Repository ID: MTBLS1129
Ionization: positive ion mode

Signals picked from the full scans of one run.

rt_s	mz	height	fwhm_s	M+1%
178	564.358	2.7e4	2	22
178	569.313	1.1e4	2	23
179	276.126	9.3e3	3	16
179	441.181	3.1e4	2	18
179	611.968	1.8e4	2	116
179	377.184	7.8e3	2	18
179	463.165	7.8e3	2	20
179	468.965	4.6e3	2	-
180	459.232	4.1e4	2	51
180	459.478	3.9e4	2	-
180	459.978	8.1e3	2	-
180	624.615	4.0e3	3	98
180	437.250	6.7e3	3	26
180	183.185	5.9e3	2	-
180	436.753	4.6e3	2	38
181	298.046	5.1e4	2	-
181	215.923	3.8e4	2	-
181	198.941	1.7e4	1	-
181	280.100	8.4e3	1	-
181	468.715	7.7e3	3	-
181	151.035	7.4e3	113	-
181	120.082	6.6e3	3	-
181	100.113	5.9e3	1	-
181	167.012	1.8e4	123	-
181	257.975	8.2e3	64	-
181	215.092	4.5e3	30	-
182	282.907	3.8e3	6	-
182	608.385	1.9e4	3	25
182	783.855	9.7e3	3	71
182	613.337	7.0e3	2	26
183	553.949	8.2e3	2	86
183	646.840	3.8e3	2	72
184	520.266	1.6e4	2	81
184	779.896	5.6e3	2	90
184	540.042	5.7e3	3	-
184	539.791	5.5e3	3	69
184	689.313	4.1e3	2	-
184	258.215	2.4e4	3	36
184	515.419	1.5e4	2	28
184	689.112	5.4e3	3	-
185	258.212	2.3e4	3	38
185	551.694	4.2e3	3	-
185	481.235	1.6e4	2	74
185	268.190	1.1e4	3	-
185	721.344	5.5e3	3	88
185	652.406	1.2e4	3	-
185	491.257	4.4e3	2	78
185	627.327	3.9e3	3	144
185	652.412	1.3e4	3	-
185	556.989	1.3e4	3	92
185	657.367	4.9e3	2	-
185	834.978	4.1e3	2	74
186	590.821	7.0e3	3	57
186	539.296	5.8e3	3	110
187	243.206	2.6e4	3	14
187	726.339	2.3e4	3	80
187	497.211	6.2e3	3	86
187	651.658	4.2e3	3	72
187	940.510	5.3e3	2	54
187	506.266	4.7e3	3	69
187	506.517	4.6e3	3	33
187	680.355	4.1e3	2	48
188	489.734	7.8e3	3	59
188	326.823	6.1e3	3	61
188	255.942	1.8e4	4	-
188	345.125	5.2e3	3	-
189	696.436	9.3e3	2	27
189	273.166	1.8e4	4	13
189	713.423	4.4e3	3	-
189	713.683	9.9e3	3	112
190	239.088	2.1e4	3	-
190	229.139	1.0e4	7	13
190	260.185	8.6e3	3	-
190	217.107	7.2e3	3	-
190	904.883	4.3e3	2	76
190	204.105	7.1e3	2	-
191	241.105	1.4e4	2	-
191	282.907	4.5e3	14	-
191	740.461	7.0e3	2	36
193	286.227	1.5e4	3	41
193	430.242	1.9e4	2	22
193	271.117	3.9e3	2	-
194	784.488	5.4e3	2	-
194	576.319	4.2e3	2	47
194	423.170	7.5e3	3	19
194	431.708	4.2e3	2	55
195	645.595	4.1e3	3	-
196	339.047	8.4e3	3	18
196	633.339	8.2e3	3	54
196	450.039	5.0e3	3	22
196	215.049	4.6e3	2	-
196	622.348	1.9e4	3	65
196	641.323	7.1e3	3	67
196	427.884	6.0e3	2	68
196	259.199	1.1e4	3	15
196	828.513	4.7e3	3	40
196	423.272	4.3e3	2	41
197	149.045	5.7e3	2	-
197	553.530	5.6e3	3	66
197	203.063	8.3e3	4	-
197	553.780	5.7e3	3	47
198	758.427	5.4e3	3	-
198	279.219	4.3e3	2	-
198	299.108	2.6e4	3	11
198	736.442	5.4e3	3	42
198	315.077	4.4e3	3	-
198	406.652	7.4e3	3	41
199	445.288	5.8e3	3	44
199	872.543	5.2e3	3	34
199	285.131	8.6e3	3	-
199	744.681	4.5e3	4	-
199	830.670	7.3e3	6	-
199	712.371	4.1e3	2	-
200	185.114	1.4e4	3	-
200	712.010	7.5e3	4	-
200	712.153	6.2e3	3	-
200	247.083	4.6e3	3	-
200	664.676	4.5e3	3	-
200	369.145	4.1e3	2	-
200	705.310	2.5e4	2	-
200	705.478	1.3e4	3	-
200	939.739	1.1e4	4	113
200	766.778	8.5e3	3	-
200	651.210	8.0e3	3	-
200	766.935	7.0e3	3	-
200	905.919	6.1e3	4	-
200	857.471	5.0e3	4	-
200	906.099	4.9e3	4	-
200	651.365	4.0e3	3	-
200	591.645	3.9e3	2	91
200	769.250	3.2e4	3	-
200	705.142	3.0e4	2	-
200	769.428	2.2e4	3	-
200	846.168	1.8e4	4	-
200	939.849	1.3e4	5	-
200	846.368	9.5e3	2	-
200	714.644	5.9e3	4	-
200	705.639	4.3e3	2	-
201	651.055	1.4e4	3	-
201	769.615	9.4e3	3	-
201	846.467	5.9e3	5	-
201	576.373	5.8e3	3	28
201	714.810	4.1e3	3	-
201	467.301	6.8e3	2	51
201	779.794	4.1e3	2	-
201	750.462	2.2e4	3	32
201	255.945	1.8e4	3	-
201	240.150	1.5e4	3	-
201	939.963	1.3e4	5	-
201	772.442	7.6e3	3	33
201	592.367	5.2e3	3	33
201	772.699	3.8e3	3	-
201	536.280	1.8e4	2	52
201	940.292	6.7e3	6	-
202	276.041	1.1e4	2	-
202	940.181	8.9e3	5	-
202	254.060	5.4e3	3	-
202	199.188	4.4e3	181	-
202	594.548	4.7e3	3	-
202	942.393	8.1e3	3	71
202	594.295	4.2e3	3	94
203	489.313	7.7e3	3	46
203	998.688	4.5e3	4	-
204	830.354	8.5e3	3	-
204	922.730	5.5e3	4	-
204	692.132	4.0e3	4	-
204	754.962	7.2e3	2	-
204	922.507	6.9e3	4	-
204	755.144	6.1e3	3	-
204	922.839	4.1e3	4	-
204	726.915	4.0e3	2	54
204	425.396	3.8e4	2	-
204	411.193	9.4e3	2	22
204	922.619	7.1e3	4	-
204	871.341	5.9e3	2	36
204	881.331	5.9e3	3	-
204	463.140	4.3e3	2	-
205	991.376	1.5e4	3	-
205	933.003	1.4e4	3	-
205	933.119	1.2e4	3	-
205	933.237	8.1e3	3	-
205	881.222	8.9e3	6	-
205	511.327	8.4e3	2	54
205	387.137	5.8e3	2	-
206	203.063	9.6e3	3	-
206	758.429	4.4e3	3	-
206	755.052	4.8e3	2	-
206	805.383	5.1e3	2	-
206	805.182	3.8e3	3	-
207	215.092	4.2e3	44	-
207	411.171	1.5e4	2	19
207	533.340	1.0e4	3	54
207	433.152	4.5e3	2	-
207	637.866	4.2e3	2	-
207	638.356	4.2e3	2	-
208	241.114	5.5e3	1	-
208	555.354	1.2e4	2	66
208	775.500	7.0e3	4	-
208	775.641	4.5e3	3	-
208	557.831	4.1e3	2	62
209	329.185	7.0e3	3	23
209	750.463	7.0e3	3	38
209	723.803	5.5e3	4	-
209	732.457	4.1e3	2	-
209	304.247	9.3e3	3	18
209	834.999	6.5e3	2	-
209	229.143	4.6e3	4	-
210	577.366	1.3e4	3	55
210	579.846	4.7e3	2	46
210	331.209	8.5e3	4	18
211	98.984	4.4e3	3	-
211	126.989	4.1e3	55	-
211	215.924	3.6e4	1	-
211	188.919	9.5e3	1	-
211	280.099	8.4e3	3	-
211	100.112	5.6e3	2	-
211	185.022	7.2e3	39	-
211	90.526	4.4e3	120	-
212	255.945	2.2e4	9	-
212	599.380	1.3e4	2	57
212	601.854	3.9e3	2	-
213	171.148	4.5e4	3	9
213	184.002	1.0e4	124	-
213	193.130	4.4e3	3	-
213	282.907	4.1e3	15	-
213	712.050	1.5e4	2	112
213	621.392	1.2e4	2	58
213	623.871	3.9e3	2	59
214	678.574	9.2e3	3	-
214	678.771	8.6e3	3	-
214	678.972	6.5e3	3	-
214	713.046	4.8e3	3	-
214	848.215	9.1e3	3	-
214	847.962	8.1e3	3	68
214	678.372	4.9e3	3	-
214	847.712	4.3e3	3	59
214	648.766	4.5e3	2	57
214	359.142	2.0e4	2	19
214	643.405	1.2e4	2	62
214	779.399	4.3e3	3	142
216	667.900	3.8e3	2	65
216	695.881	3.4e4	2	68
216	373.158	2.5e4	2	20
216	714.857	1.4e4	2	74
216	706.870	1.3e4	2	74
216	665.419	1.3e4	2	61
216	476.906	1.2e4	2	74
216	613.342	9.8e3	2	67
216	291.206	9.1e3	2	17
216	725.843	4.3e3	2	76
216	733.827	4.0e3	3	77
217	255.945	1.9e4	13	-
217	236.168	4.7e3	6	-
217	720.450	1.3e4	4	33
217	464.300	4.2e3	3	73
217	149.060	1.5e4	3	11
217	430.331	1.2e4	2	25
217	687.431	1.2e4	3	62
217	217.104	7.0e3	3	-
217	199.131	5.7e3	1	-
217	576.373	5.6e3	4	37
217	295.049	4.9e3	3	-
218	742.433	4.9e3	4	38
218	646.574	2.5e4	3	40
218	646.322	1.6e4	3	114
218	656.061	4.2e3	2	45
218	709.446	1.1e4	3	72
218	861.429	8.7e3	3	136
218	480.626	3.8e3	2	64
219	118.064	8.6e3	57	-
219	703.574	7.0e3	22	43
219	478.976	6.5e3	2	69
219	736.648	5.2e3	2	-
219	371.264	4.2e3	22	-
219	736.395	6.0e3	3	54
219	788.933	4.5e3	3	63
219	331.204	5.2e3	3	-
219	789.183	4.3e3	3	-
219	255.942	1.8e4	9	-
219	731.459	1.1e4	2	72
219	493.651	7.3e3	3	87
219	495.301	4.4e3	3	73
220	218.151	4.5e3	25	-
220	156.041	5.3e3	128	-
221	508.326	1.0e4	2	72
221	753.471	1.0e4	2	82
221	509.975	5.1e3	2	73
221	737.402	1.0e4	3	-
221	884.880	8.5e3	3	-
221	737.236	8.2e3	3	94
221	884.480	7.8e3	3	32
221	558.362	6.5e3	2	30
221	737.736	5.7e3	3	-
221	885.082	5.2e3	3	-
221	580.346	4.6e3	2	-
221	884.676	1.0e4	3	-
221	737.069	3.9e3	3	-
222	523.001	1.1e4	3	77
222	775.487	1.1e4	2	69
222	272.933	1.0e4	79	-
222	524.652	5.4e3	3	71
222	199.188	4.4e3	23	-
222	279.092	8.7e3	114	-
223	537.678	1.3e4	3	84
223	797.498	8.7e3	3	76
223	539.330	5.7e3	2	88
223	532.001	4.1e3	2	-
223	799.978	3.8e3	2	62
224	819.511	8.2e3	2	86
224	552.353	1.3e4	2	78
224	554.004	7.2e3	2	73
224	595.349	5.8e3	3	42
224	591.318	4.4e3	3	42
225	142.976	2.3e4	103	-
225	272.200	1.2e4	2	19
225	81.520	1.1e4	86	-
225	567.027	1.4e4	2	84
225	841.522	8.1e3	2	79
225	337.225	6.9e3	3	28
225	568.679	6.5e3	3	86
225	232.927	9.4e3	128	-
225	61.007	3.9e3	80	-
225	264.121	5.5e3	3	-
226	581.702	1.6e4	2	82
226	112.978	9.6e3	127	-
226	326.084	7.2e3	3	-
226	863.534	6.9e3	2	97
226	583.688	6.2e3	2	-
226	255.942	1.9e4	15	-
226	761.580	8.9e3	3	57
226	773.171	4.1e3	3	58
227	914.094	2.6e4	3	-
227	914.296	2.4e4	3	-
227	761.913	2.4e4	3	-
227	913.891	1.9e4	3	-
227	761.745	1.8e4	3	125
227	762.248	1.5e4	3	-
227	596.379	1.4e4	3	89
227	913.689	7.6e3	2	-
227	598.030	7.0e3	3	79
227	921.681	6.0e3	3	-
227	914.494	1.7e4	3	-
227	342.264	1.4e4	3	21
227	761.586	9.9e3	4	51
227	914.694	8.4e3	3	-
227	885.548	7.0e3	2	78
227	921.885	4.4e3	3	-
228	611.054	1.5e4	2	85
228	385.147	1.3e4	2	16
228	907.560	6.1e3	3	103
228	612.707	5.9e3	2	90
228	625.727	1.5e4	3	83
228	124.086	4.8e3	51	-
229	625.732	1.5e4	3	80
229	929.574	6.4e3	2	96
229	627.379	6.3e3	3	82
229	720.450	2.0e4	3	31
229	742.432	1.5e4	3	32
229	640.404	1.3e4	3	99
229	642.052	5.8e3	2	88
229	158.961	5.8e3	126	-
229	951.586	5.4e3	3	97
229	732.552	5.0e3	16	42
230	844.250	5.3e3	3	-
230	282.907	4.3e3	3	-
230	759.570	4.1e3	17	-
230	844.048	4.1e3	1	-
230	844.453	4.0e3	3	-
230	130.966	1.6e4	129	-
230	676.798	4.2e3	3	63
230	655.080	1.3e4	2	94
230	973.599	5.4e3	3	98
230	656.731	5.1e3	2	103
230	495.818	4.1e3	3	66
230	496.071	4.1e3	3	-
231	669.755	1.1e4	3	102
231	239.966	1.0e4	88	-
231	995.613	6.2e3	3	82
231	507.077	5.6e3	3	-
231	508.315	4.4e3	3	-
231	508.062	3.8e3	2	63
231	671.740	5.5e3	2	-
231	506.826	5.0e3	3	66
231	758.568	1.0e4	22	-
231	517.832	6.3e3	2	53
231	519.319	4.2e3	2	-
231	749.448	3.9e3	6	-
232	716.457	4.6e4	3	31
232	772.423	1.1e4	3	38
232	684.432	1.1e4	2	94
232	518.084	6.7e3	2	-
232	686.081	5.3e3	2	91
232	519.071	4.4e3	2	52
232	867.062	4.0e3	1	-
232	558.363	4.0e4	3	27
232	522.342	1.7e4	3	23
232	734.960	1.0e4	2	-
232	698.446	9.1e3	3	-
232	576.617	4.4e3	2	-
232	699.107	1.0e4	2	146
